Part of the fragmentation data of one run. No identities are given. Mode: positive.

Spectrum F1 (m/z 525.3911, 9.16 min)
125.0602 (Intensität 58) 147.0178 (Intensität 43) 185.1978 (Intensität 42) 188.1557 (Intensität 47) 188.9086 (Intensität 47) 190.9037 (Intensität 384) 191.8939 (Intensität 45) 245.1470 (Intensität 188)
267.1529 (Intensität 58) 282.2809 (Intensität 50) 285.2438 (Intensität 52) 325.2173 (Intensität 545) 478.7690 (Intensität 47) 506.4902 (Intensität 123) 522.5978 (Intensität 263) 523.3871 (Intensität 65)
523.6086 (Intensität 208) 525.3886 (Intensität 999)

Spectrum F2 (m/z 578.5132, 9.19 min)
112.1002 (Intensität 43) 151.0106 (Intensität 39) 158.9599 (Intensität 49) 168.9841 (Intensität 43) 169.0902 (Intensität 44) 184.8929 (Intensität 46) 229.1471 (Intensität 48) 262.2493 (Intensität 56)
282.2773 (Intensität 77) 378.8378 (Intensität 43) 531.9601 (Intensität 39) 540.3266 (Intensität 65) 557.4985 (Intensität 51) 575.4100 (Intensität 143) 575.5206 (Intensität 122) 576.4230 (Intensität 77)
576.5074 (Intensität 127) 578.5167 (Intensität 999)

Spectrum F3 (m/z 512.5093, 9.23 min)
224.2362 (Intensität 62) 228.2311 (Intensität 62) 236.2384 (Intensität 210) 242.2469 (Intensität 121) 252.2689 (Intensität 203) 254.2544 (Intensität 66) 264.2710 (Intensität 999) 265.2730 (Intensität 285)
266.2780 (Intensität 62) 270.2863 (Intensität 58) 271.2876 (Intensität 77) 282.2825 (Intensität 200) 474.4685 (Intensität 98) 492.4773 (Intensität 864) 493.4836 (Intensität 320) 494.4966 (Intensität 274)
495.4945 (Intensität 92) 512.5051 (Intensität 290)

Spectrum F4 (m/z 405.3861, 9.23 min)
90.9740 (Intensität 41) 137.0704 (Intensität 55) 137.1315 (Intensität 57) 140.9844 (Intensität 52) 182.8902 (Intensität 41) 184.8871 (Intensität 46) 191.1498 (Intensität 86) 214.9865 (Intensität 43)
236.1878 (Intensität 43) 269.8676 (Intensität 50) 337.1064 (Intensität 39) 344.1702 (Intensität 39) 361.0259 (Intensität 80) 387.3073 (Intensität 73) 403.1846 (Intensität 46) 405.3871 (Intensität 999)

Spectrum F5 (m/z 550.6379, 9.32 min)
80.9477 (Intensität 22) 148.9217 (Intensität 21) 184.1332 (Intensität 16) 188.9097 (Intensität 15) 254.2852 (Intensität 17) 264.2762 (Intensität 25) 296.3329 (Intensität 26) 298.3494 (Intensität 111)
299.3563 (Intensität 33) 309.2118 (Intensität 14) 326.3135 (Intensität 13) 329.2667 (Intensität 15) 363.2595 (Intensität 16) 416.9754 (Intensität 16) 520.5023 (Intensität 21) 536.5216 (Intensität 20)
547.3588 (Intensität 12) 550.6302 (Intensität 999)

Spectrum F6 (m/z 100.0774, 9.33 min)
99.0551 (Intensität 239) 100.0406 (Intensität 179) 100.0596 (Intensität 145) 100.0760 (Intensität 999)

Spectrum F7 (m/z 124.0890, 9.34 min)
81.0441 (Intensität 9) 83.0577 (Intensität 12) 84.0639 (Intensität 9) 93.0972 (Intensität 14) 124.0872 (Intensität 999)

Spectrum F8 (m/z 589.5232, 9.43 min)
124.0772 (Intensität 76) 226.9536 (Intensität 83) 228.0798 (Intensität 93) 229.7779 (Intensität 139) 235.9679 (Intensität 100) 246.9494 (Intensität 113) 252.2875 (Intensität 116) 253.1417 (Intensität 103)
264.2695 (Intensität 372) 343.1691 (Intensität 173) 349.3187 (Intensität 120) 352.7924 (Intensität 83) 489.3704 (Intensität 86) 568.5457 (Intensität 96) 570.5215 (Intensität 229) 574.5239 (Intensität 86)
587.5500 (Intensität 999) 589.5242 (Intensität 584)

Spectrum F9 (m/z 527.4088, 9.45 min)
158.9632 (Intensität 99) 208.9131 (Intensität 111) 238.2525 (Intensität 202) 245.1489 (Intensität 268) 250.2533 (Intensität 999) 251.2521 (Intensität 165) 252.2683 (Intensität 241) 264.2698 (Intensität 602)
265.2719 (Intensität 259) 268.2556 (Intensität 138) 282.2911 (Intensität 129) 327.2280 (Intensität 220) 328.2113 (Intensität 105) 506.4981 (Intensität 475) 507.4953 (Intensität 319) 508.5007 (Intensität 199)
525.8553 (Intensität 141) 527.4150 (Intensität 451)

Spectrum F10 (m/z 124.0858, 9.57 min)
83.0602 (Intensität 19) 84.0473 (Intensität 15) 107.0640 (Intensität 10) 116.9758 (Intensität 7) 124.0871 (Intensität 999)

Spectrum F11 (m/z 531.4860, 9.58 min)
90.9763 (Intensität 74) 139.0723 (Intensität 23) 158.9652 (Intensität 43) 184.1385 (Intensität 22) 195.1014 (Intensität 23) 226.9556 (Intensität 189) 250.2576 (Intensität 35) 254.9902 (Intensität 22)
256.9142 (Intensität 20) 279.0064 (Intensität 24) 309.2789 (Intensität 21) 319.9403 (Intensität 22) 496.3224 (Intensität 26) 510.5164 (Intensität 21) 529.2515 (Intensität 34) 529.4143 (Intensität 24)
529.5513 (Intensität 23) 531.4846 (Intensität 999)

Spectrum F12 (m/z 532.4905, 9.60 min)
90.9789 (Intensität 208) 101.0711 (Intensität 60) 158.9650 (Intensität 188) 190.0189 (Intensität 58) 197.9702 (Intensität 64) 200.9552 (Intensität 60) 202.9099 (Intensität 58) 226.8779 (Intensität 71)
226.9160 (Intensität 58) 226.9537 (Intensität 562) 229.0006 (Intensität 69) 254.2796 (Intensität 75) 352.7998 (Intensität 53) 364.2169 (Intensität 66) 530.0342 (Intensität 86) 530.3657 (Intensität 106)
530.4036 (Intensität 62) 532.4936 (Intensität 999)

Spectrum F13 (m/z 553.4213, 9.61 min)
184.1147 (Intensität 22) 216.9232 (Intensität 32) 273.1833 (Intensität 131) 298.3464 (Intensität 78) 299.3482 (Intensität 39) 309.1302 (Intensität 21) 325.2097 (Intensität 181) 326.2234 (Intensität 47)
550.4995 (Intensität 50) 550.5628 (Intensität 37) 550.6317 (Intensität 999) 551.6314 (Intensität 429) 551.7316 (Intensität 24) 553.4235 (Intensität 493)

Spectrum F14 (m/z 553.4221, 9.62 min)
90.9787 (Intensität 35) 265.2747 (Intensität 26) 270.2863 (Intensität 34) 273.1313 (Intensität 21) 273.1814 (Intensität 147) 274.1868 (Intensität 45) 298.3492 (Intensität 178) 299.2649 (Intensität 24)
299.3543 (Intensität 44) 325.2119 (Intensität 168) 326.2218 (Intensität 30) 534.5126 (Intensität 22) 550.6270 (Intensität 999) 551.6340 (Intensität 702) 553.4185 (Intensität 541)

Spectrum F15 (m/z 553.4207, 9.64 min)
90.9750 (Intensität 30) 216.9222 (Intensität 25) 266.2920 (Intensität 25) 273.1765 (Intensität 72) 296.3399 (Intensität 24) 298.3508 (Intensität 123) 299.3503 (Intensität 30) 325.2137 (Intensität 86)
326.2055 (Intensität 21) 550.5104 (Intensität 21) 550.6287 (Intensität 999) 551.3486 (Intensität 23) 551.5734 (Intensität 34) 551.6326 (Intensität 681) 553.4214 (Intensität 184)

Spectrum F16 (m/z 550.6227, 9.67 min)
82.9456 (Intensität 12) 90.9756 (Intensität 17) 116.9668 (Intensität 11) 140.0682 (Intensität 15) 145.0968 (Intensität 9) 158.9663 (Intensität 38) 170.1138 (Intensität 10) 177.1590 (Intensität 12)
226.9554 (Intensität 10) 298.3477 (Intensität 102) 299.3488 (Intensität 29) 379.9389 (Intensität 11) 382.9126 (Intensität 9) 493.2046 (Intensität 10) 534.5223 (Intensität 17) 547.4068 (Intensität 17)
548.4965 (Intensität 32) 550.6305 (Intensität 999)

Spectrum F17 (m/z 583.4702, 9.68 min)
158.9660 (Intensität 76) 164.0599 (Intensität 39) 277.1341 (Intensität 39) 280.3004 (Intensität 57) 284.1402 (Intensität 35) 303.2287 (Intensität 35) 324.2093 (Intensität 33) 358.0401 (Intensität 40)
411.9940 (Intensität 37) 447.9067 (Intensität 37) 454.2682 (Intensität 35) 465.3198 (Intensität 37) 564.5363 (Intensität 128) 565.5339 (Intensität 41) 580.4266 (Intensität 60) 581.3459 (Intensität 52)
581.4909 (Intensität 53) 583.4741 (Intensität 999)

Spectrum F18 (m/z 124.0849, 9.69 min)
107.0593 (Intensität 11) 124.0867 (Intensität 999)

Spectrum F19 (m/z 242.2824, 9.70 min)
85.0997 (Intensität 999) 95.0843 (Intensität 197) 113.0609 (Intensität 209) 115.0535 (Intensität 302) 158.9622 (Intensität 267) 172.9824 (Intensität 232) 184.8884 (Intensität 383) 202.8944 (Intensität 186)
239.2811 (Intensität 186)

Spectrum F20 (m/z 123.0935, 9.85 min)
83.0484 (Intensität 66) 123.0912 (Intensität 999)

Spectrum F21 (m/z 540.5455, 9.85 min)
200.9637 (Intensität 153) 238.1419 (Intensität 121) 254.2772 (Intensität 114) 264.2715 (Intensität 128) 266.2863 (Intensität 128) 282.2823 (Intensität 222) 284.2975 (Intensität 444) 306.8968 (Intensität 180)
472.9618 (Intensität 125) 491.4340 (Intensität 111) 499.2650 (Intensität 114) 501.0186 (Intensität 104) 520.5070 (Intensität 170) 521.5121 (Intensität 229) 522.4719 (Intensität 149) 522.5299 (Intensität 999)
523.5407 (Intensität 187) 537.4604 (Intensität 142)

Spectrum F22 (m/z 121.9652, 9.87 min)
80.9410 (Intensität 63) 121.9664 (Intensität 999)

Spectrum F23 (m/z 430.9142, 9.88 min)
79.0511 (Intensität 41) 90.9772 (Intensität 260) 158.9643 (Intensität 295) 159.9697 (Intensität 50) 173.0802 (Intensität 45) 173.1305 (Intensität 43) 176.0666 (Intensität 45) 225.9186 (Intensität 48)
226.9497 (Intensität 999) 227.9569 (Intensität 87) 252.8770 (Intensität 43) 257.0101 (Intensität 41) 337.3233 (Intensität 58) 361.0146 (Intensität 43) 362.9030 (Intensität 43) 428.3808 (Intensität 65)
429.2897 (Intensität 63) 429.3805 (Intensität 41)

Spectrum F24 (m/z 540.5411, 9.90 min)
95.0847 (Intensität 60) 226.9444 (Intensität 70) 254.2944 (Intensität 64) 266.2867 (Intensität 185) 268.9970 (Intensität 60) 280.3033 (Intensität 88) 281.3088 (Intensität 96) 284.2988 (Intensität 169)
288.2921 (Intensität 60) 298.3104 (Intensität 122) 301.2977 (Intensität 62) 520.5124 (Intensität 132) 521.5214 (Intensität 98) 522.5250 (Intensität 475) 523.5316 (Intensität 215) 537.5370 (Intensität 68)
538.5137 (Intensität 66) 540.5344 (Intensität 999)

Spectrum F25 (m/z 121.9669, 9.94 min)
81.0444 (Intensität 55) 121.9658 (Intensität 999)

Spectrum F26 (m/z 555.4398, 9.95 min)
82.9434 (Intensität 79) 216.9224 (Intensität 123) 226.9514 (Intensität 124) 273.1815 (Intensität 152) 278.2876 (Intensität 92) 296.2934 (Intensität 70) 327.2250 (Intensität 156) 328.2300 (Intensität 128)
420.8893 (Intensität 74) 534.5294 (Intensität 149) 535.5231 (Intensität 95) 551.6278 (Intensität 151) 552.6343 (Intensität 418) 553.2919 (Intensität 69) 553.3454 (Intensität 147) 553.6401 (Intensität 116)
553.8519 (Intensität 131) 555.4372 (Intensität 999)

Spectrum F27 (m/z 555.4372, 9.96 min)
216.9220 (Intensität 81) 264.2700 (Intensität 128) 265.2735 (Intensität 83) 273.1824 (Intensität 219) 274.1921 (Intensität 31) 278.2916 (Intensität 37) 299.2011 (Intensität 36) 327.2281 (Intensität 368)
328.2312 (Intensität 97) 524.3353 (Intensität 31) 534.5274 (Intensität 155) 535.5300 (Intensität 114) 551.6309 (Intensität 58) 552.6337 (Intensität 241) 553.3445 (Intensität 91) 553.6673 (Intensität 47)
553.8519 (Intensität 38) 555.4387 (Intensität 999)

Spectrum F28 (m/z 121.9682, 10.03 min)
121.9664 (Intensität 999) 122.0707 (Intensität 53) 122.0971 (Intensität 111)

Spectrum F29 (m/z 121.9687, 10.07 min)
121.9657 (Intensität 999) 122.0770 (Intensität 42) 122.0959 (Intensität 150)

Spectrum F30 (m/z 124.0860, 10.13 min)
83.0604 (Intensität 66) 107.0567 (Intensität 7) 124.0868 (Intensität 999)

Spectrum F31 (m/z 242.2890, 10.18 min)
85.1006 (Intensität 101) 90.9749 (Intensität 27) 99.1201 (Intensität 32) 107.9676 (Intensität 42) 135.9801 (Intensität 25) 161.9733 (Intensität 32) 171.0075 (Intensität 41) 201.1081 (Intensität 37)
209.8672 (Intensität 42) 215.9879 (Intensität 27) 221.0121 (Intensität 22) 235.9940 (Intensität 35) 242.2861 (Intensität 999)

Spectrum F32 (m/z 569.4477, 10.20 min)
90.9771 (Intensität 127) 158.9648 (Intensität 262) 200.9544 (Intensität 77) 226.9522 (Intensität 420) 227.0307 (Intensität 77) 227.9577 (Intensität 122) 287.1949 (Intensität 309) 294.9400 (Intensität 145)
311.2529 (Intensität 95) 327.2307 (Intensität 500) 328.2321 (Intensität 122) 362.9245 (Intensität 201) 430.9117 (Intensität 119) 485.4388 (Intensität 79) 527.4933 (Intensität 79) 567.2824 (Intensität 87)
567.8793 (Intensität 130) 569.4527 (Intensität 999)

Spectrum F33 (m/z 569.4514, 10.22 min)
90.9763 (Intensität 135) 144.9920 (Intensität 54) 158.9636 (Intensität 131) 226.9550 (Intensität 308) 287.2008 (Intensität 306) 288.1990 (Intensität 175) 294.9360 (Intensität 81) 327.1646 (Intensität 85)
327.2262 (Intensität 433) 328.2360 (Intensität 73) 328.3379 (Intensität 60) 362.9304 (Intensität 201) 430.9142 (Intensität 123) 498.3956 (Intensität 60) 567.4725 (Intensität 60) 567.5869 (Intensität 62)
567.8524 (Intensität 58) 569.4517 (Intensität 999)

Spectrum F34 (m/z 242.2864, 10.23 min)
85.1019 (Intensität 637) 107.9667 (Intensität 999) 160.0919 (Intensität 300) 172.9830 (Intensität 500) 174.0477 (Intensität 287) 175.0288 (Intensität 312) 179.9716 (Intensität 275) 215.0192 (Intensität 375)

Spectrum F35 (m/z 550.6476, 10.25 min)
81.9801 (Intensität 80) 90.9745 (Intensität 120) 213.0140 (Intensität 75) 226.9488 (Intensität 83) 252.2521 (Intensität 96) 256.2679 (Intensität 91) 298.3479 (Intensität 999) 299.3524 (Intensität 322)
380.9333 (Intensität 115) 480.2477 (Intensität 85) 513.4059 (Intensität 91) 518.5383 (Intensität 123) 526.8690 (Intensität 109) 536.5330 (Intensität 88) 536.5795 (Intensität 91) 547.4702 (Intensität 101)
548.4617 (Intensität 96) 548.6100 (Intensität 93)

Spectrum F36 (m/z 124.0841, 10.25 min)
82.0653 (Intensität 8) 83.0583 (Intensität 18) 95.0545 (Intensität 5) 124.0869 (Intensität 999)

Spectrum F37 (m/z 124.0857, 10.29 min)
83.0591 (Intensität 35) 84.0454 (Intensität 7) 124.0868 (Intensität 999)

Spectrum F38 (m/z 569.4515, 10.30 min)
89.0483 (Intensität 72) 148.0090 (Intensität 90) 148.9611 (Intensität 96) 158.9670 (Intensität 189) 226.9494 (Intensität 375) 227.9630 (Intensität 68) 287.2023 (Intensität 146) 294.9424 (Intensität 86)
313.2213 (Intensität 94) 327.2213 (Intensität 283) 362.9219 (Intensität 243) 430.9519 (Intensität 96) 501.0274 (Intensität 66) 503.2771 (Intensität 68) 528.9639 (Intensität 68) 548.5390 (Intensität 92)
566.6302 (Intensität 88) 569.4532 (Intensität 999)

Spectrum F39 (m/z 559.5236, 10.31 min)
87.0434 (Intensität 55) 120.9850 (Intensität 38) 158.9660 (Intensität 29) 181.0798 (Intensität 26) 200.9491 (Intensität 26) 217.0855 (Intensität 35) 218.1196 (Intensität 27) 220.9293 (Intensität 26)
222.9732 (Intensität 27) 226.9534 (Intensität 51) 396.2367 (Intensität 32) 421.0464 (Intensität 27) 422.8581 (Intensität 37) 515.3134 (Intensität 61) 557.3495 (Intensität 42) 557.4382 (Intensität 44)
557.4734 (Intensität 30) 559.5203 (Intensität 999)

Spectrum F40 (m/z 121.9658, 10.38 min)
106.9325 (Intensität 39) 121.9660 (Intensität 999)

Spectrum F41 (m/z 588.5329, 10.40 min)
106.9650 (Intensität 145) 214.1596 (Intensität 156) 242.9254 (Intensität 134) 245.1160 (Intensität 123) 261.1105 (Intensität 156) 284.9851 (Intensität 145) 294.9309 (Intensität 184) 352.8847 (Intensität 117)
433.3696 (Intensität 112) 459.4134 (Intensität 128) 519.0082 (Intensität 151) 522.9385 (Intensität 123) 574.5543 (Intensität 162) 586.0499 (Intensität 128) 586.3859 (Intensität 123) 586.4295 (Intensität 402)
586.9185 (Intensität 218) 588.5402 (Intensität 999)

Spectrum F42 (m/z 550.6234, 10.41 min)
90.9788 (Intensität 8) 117.9800 (Intensität 7) 244.8015 (Intensität 9) 264.2637 (Intensität 12) 277.1032 (Intensität 8) 296.3315 (Intensität 11) 298.3506 (Intensität 110) 302.3106 (Intensität 8)
345.2402 (Intensität 17) 443.4689 (Intensität 10) 459.2841 (Intensität 7) 481.2620 (Intensität 10) 481.4579 (Intensität 9) 482.9739 (Intensität 9) 530.3328 (Intensität 7) 536.5118 (Intensität 7)
548.5336 (Intensität 20) 550.6293 (Intensität 999)

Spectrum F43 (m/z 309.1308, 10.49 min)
107.9605 (Intensität 76) 118.9809 (Intensität 99) 124.0286 (Intensität 72) 139.9710 (Intensität 62) 172.9814 (Intensität 95) 175.0337 (Intensität 148) 180.0716 (Intensität 56) 237.1161 (Intensität 82)
240.9609 (Intensität 53) 251.0658 (Intensität 53) 266.1281 (Intensität 85) 279.8369 (Intensität 82) 307.1522 (Intensität 214) 309.1330 (Intensität 999)

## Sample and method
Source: Homo sapiens
Acquired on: impact
Sample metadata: clinical group: healthy; extract: ethanol-water (9:1); method: C18 reverse phase, ESI positive, Maxis Impact HD; material: feces; time: day 6
Project: Malawi Legume Study
